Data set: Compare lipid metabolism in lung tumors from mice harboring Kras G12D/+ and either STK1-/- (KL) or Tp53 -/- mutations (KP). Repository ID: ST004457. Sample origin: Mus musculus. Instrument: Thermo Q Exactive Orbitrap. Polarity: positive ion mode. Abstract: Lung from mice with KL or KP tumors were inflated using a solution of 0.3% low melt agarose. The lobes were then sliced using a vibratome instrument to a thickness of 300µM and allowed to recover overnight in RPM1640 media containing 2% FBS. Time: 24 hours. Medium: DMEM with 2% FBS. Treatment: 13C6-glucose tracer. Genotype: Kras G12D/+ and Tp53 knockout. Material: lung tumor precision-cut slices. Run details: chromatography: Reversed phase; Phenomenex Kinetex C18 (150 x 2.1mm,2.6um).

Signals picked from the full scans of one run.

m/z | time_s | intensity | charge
1480.109 | 765 | 1.5e6 | 1
802.575 | 765 | 1.4e6 | -
1531.128 | 765 | 1.3e6 | -
624.506 | 765 | 1.2e6 | -
1497.160 | 765 | 1.1e6 | -
857.778 | 765 | 1.1e6 | -
802.622 | 765 | 9.3e5 | -
891.811 | 765 | 7.9e5 | -
644.524 | 766 | 4.1e6 | 1
641.514 | 766 | 3.3e6 | -
558.509 | 766 | 5.2e6 | 1
780.590 | 766 | 4.4e6 | -
561.519 | 766 | 3.0e6 | 1
882.754 | 766 | 2.8e6 | 1
1507.126 | 766 | 2.0e6 | 1
626.513 | 766 | 1.9e6 | 1
623.503 | 766 | 1.8e6 | -
663.495 | 766 | 7.2e5 | -
536.516 | 766 | 6.2e5 | -
526.482 | 767 | 6.2e6 | 1
843.648 | 767 | 5.1e6 | 1
856.775 | 767 | 1.3e6 | -
858.754 | 767 | 1.0e6 | 1
639.557 | 767 | 9.4e5 | -
783.597 | 767 | 9.0e5 | -
678.603 | 767 | 6.8e5 | -
927.732 | 767 | 6.8e5 | -
888.801 | 767 | 6.4e5 | -
867.684 | 767 | 6.3e5 | -
642.518 | 767 | 1.6e6 | -
596.525 | 767 | 6.9e5 | -
580.593 | 767 | 6.6e5 | -
1498.120 | 768 | 2.4e6 | 1
520.472 | 768 | 2.3e6 | 1
1555.226 | 768 | 1.2e6 | 1
1525.139 | 768 | 8.5e5 | 1
621.527 | 768 | 7.9e5 | -
1550.211 | 768 | 2.8e6 | 1
1553.220 | 768 | 2.7e6 | -
696.613 | 768 | 1.9e6 | 1
807.635 | 768 | 1.1e6 | -
1585.229 | 768 | 1.1e6 | -
1474.122 | 768 | 8.8e5 | 1
1508.163 | 768 | 8.4e5 | 1
613.555 | 768 | 7.8e5 | -
874.785 | 768 | 6.8e5 | -
697.365 | 769 | 3.6e6 | 1
617.514 | 769 | 3.0e6 | 1
600.507 | 769 | 1.8e6 | -
1506.184 | 769 | 6.6e5 | 1
1492.131 | 769 | 4.6e6 | 1
734.606 | 769 | 4.3e6 | 1
620.524 | 769 | 1.8e6 | -
711.566 | 769 | 1.7e6 | -
1542.177 | 769 | 1.5e6 | 1
850.631 | 769 | 1.0e6 | 1
764.671 | 769 | 8.4e5 | -
532.439 | 769 | 6.6e5 | -
847.664 | 769 | 6.3e5 | -
605.550 | 770 | 5.5e6 | 1
730.576 | 770 | 5.0e6 | 1
1554.224 | 770 | 2.0e6 | -
602.513 | 770 | 1.9e6 | 1
1524.134 | 770 | 8.4e5 | -
800.656 | 770 | 6.9e5 | -
1566.182 | 770 | 6.3e5 | 1
1579.236 | 770 | 5.2e6 | 1
592.566 | 770 | 2.6e6 | 1
1574.264 | 770 | 1.4e6 | -
1563.221 | 770 | 9.9e5 | 1
709.560 | 770 | 9.9e5 | -
628.602 | 770 | 9.2e5 | -
801.659 | 770 | 8.8e5 | 1
1576.226 | 771 | 4.8e6 | 1
1557.231 | 771 | 3.9e6 | 1
1534.179 | 771 | 3.2e6 | 1
574.555 | 771 | 2.7e6 | 1
758.605 | 771 | 1.6e6 | 1
1542.144 | 771 | 1.4e6 | -
1587.204 | 771 | 1.4e6 | 1
818.566 | 771 | 1.4e6 | -
1584.190 | 771 | 1.1e6 | 1
1626.241 | 771 | 1.1e6 | 1
1522.179 | 771 | 9.3e5 | 1
1602.231 | 771 | 7.6e5 | -
655.566 | 771 | 7.0e5 | -
1544.151 | 771 | 6.7e5 | 1
1599.278 | 771 | 5.5e6 | 1
808.666 | 771 | 2.8e6 | 1
770.625 | 772 | 4.4e6 | -
1573.263 | 772 | 1.4e6 | -
1650.302 | 772 | 1.3e6 | 1
724.564 | 772 | 8.3e5 | -
805.680 | 772 | 1.7e6 | 1
1576.274 | 772 | 7.5e5 | 1
771.561 | 772 | 7.2e5 | -
819.696 | 772 | 6.6e5 | -
712.570 | 772 | 6.5e5 | -
1622.331 | 773 | 4.9e6 | 1
1559.238 | 773 | 1.8e6 | -
